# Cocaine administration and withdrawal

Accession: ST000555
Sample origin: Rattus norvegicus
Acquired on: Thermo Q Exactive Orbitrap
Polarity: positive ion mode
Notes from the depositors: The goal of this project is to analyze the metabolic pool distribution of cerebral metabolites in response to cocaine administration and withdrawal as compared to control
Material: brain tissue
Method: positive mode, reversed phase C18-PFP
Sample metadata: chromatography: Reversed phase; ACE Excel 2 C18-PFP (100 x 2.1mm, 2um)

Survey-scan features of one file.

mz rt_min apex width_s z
326.9 3.47 4.1e4 3 -
657.4 3.47 3.7e4 3 -
318.2 3.47 3.5e4 3 -
724.6 3.47 2.6e4 4 -
313.0 3.48 4.3e4 4 -
258.1 3.48 4.2e4 4 -
861.1 3.48 2.2e4 2 -
785.7 3.48 2.1e4 4 -
449.9 3.49 5.3e4 3 -
450.9 3.49 3.1e4 3 -
704.5 3.49 3.0e4 3 -
739.6 3.49 2.2e4 4 -
757.1 3.49 2.2e4 4 -
330.8 3.49 1.0e5 2 -
604.8 3.49 8.5e4 2 -
605.8 3.49 7.8e4 2 -
598.9 3.49 6.8e4 2 1
606.9 3.49 6.6e4 3 1
446.9 3.49 6.6e4 3 -
424.2 3.49 5.6e4 3 -
316.1 3.49 4.8e4 3 -
241.0 3.49 4.2e4 3 -
736.2 3.49 3.8e4 2 1
770.4 3.49 2.8e4 3 -
332.9 3.49 2.7e4 2 -
417.2 3.49 2.6e4 3 -
563.1 3.49 2.5e4 3 -
414.2 3.49 2.1e4 3 -
315.0 3.50 1.0e5 3 -
448.8 3.50 9.9e4 3 -
136.2 3.50 9.1e4 3 -
382.0 3.50 8.5e4 2 -
134.3 3.50 7.1e4 3 -
312.0 3.50 6.5e4 3 -
578.9 3.50 6.0e4 2 -
215.2 3.50 5.0e4 3 -
425.2 3.50 4.9e4 3 -
270.1 3.50 4.7e4 2 -
468.3 3.50 4.7e4 3 -
580.0 3.50 4.5e4 2 1
331.9 3.50 4.4e4 2 -
469.3 3.50 4.4e4 3 -
415.2 3.50 4.4e4 3 -
329.9 3.50 4.2e4 6 -
708.7 3.50 3.8e4 4 -
298.0 3.50 3.7e4 4 -
608.8 3.50 3.6e4 2 -
375.3 3.50 3.5e4 4 -
426.2 3.50 3.2e4 3 -
437.0 3.50 3.1e4 4 -
711.4 3.50 2.9e4 3 1
565.1 3.50 2.9e4 2 -
614.8 3.50 2.8e4 2 -
436.2 3.50 2.7e4 4 -
815.7 3.50 2.4e4 6 -
935.4 3.50 2.3e4 2 -
685.7 3.50 2.2e4 3 -
83.0 3.50 2.2e4 3 -
202.1 3.51 9.4e4 2 -
376.1 3.51 7.3e4 3 -
314.3 3.51 6.6e4 3 -
240.0 3.51 5.3e4 3 -
423.2 3.51 5.3e4 3 -
427.2 3.51 4.3e4 2 1
444.7 3.51 3.9e4 2 -
358.4 3.51 3.9e4 2 -
920.4 3.51 3.3e4 3 -
578.2 3.51 3.0e4 2 -
612.0 3.51 3.0e4 3 1
434.2 3.51 2.6e4 2 -
864.3 3.51 2.3e4 3 -
320.8 3.51 2.2e4 5 -
710.2 3.51 2.1e4 3 -
179.3 3.52 7.5e4 2 -
592.7 3.52 3.7e4 4 -
625.7 3.52 3.3e4 2 -
319.2 3.52 3.2e4 2 -
687.3 3.52 3.0e4 2 -
320.2 3.52 2.6e4 5 -
289.2 3.52 3.8e4 4 -
810.2 3.52 3.0e4 5 1
719.4 3.52 2.3e4 3 -
328.9 3.52 2.2e4 9 -
214.0 3.53 9.0e4 2 -
834.5 3.53 4.1e4 2 1
140.2 3.53 3.7e4 2 -
350.0 3.53 3.5e4 2 -
710.7 3.53 2.2e4 2 -
627.1 3.53 2.2e4 3 -
682.5 3.53 2.1e4 4 -
260.1 3.54 6.4e4 2 -
117.2 3.54 4.9e4 5 -
188.1 3.54 4.2e4 13 -
329.3 3.54 2.6e4 6 -
765.1 3.54 2.3e4 4 -
696.4 3.54 8.8e4 2 1
348.8 3.54 8.7e4 2 -
666.7 3.54 5.8e4 3 -
366.3 3.54 4.3e4 2 1
340.2 3.54 4.0e4 2 -
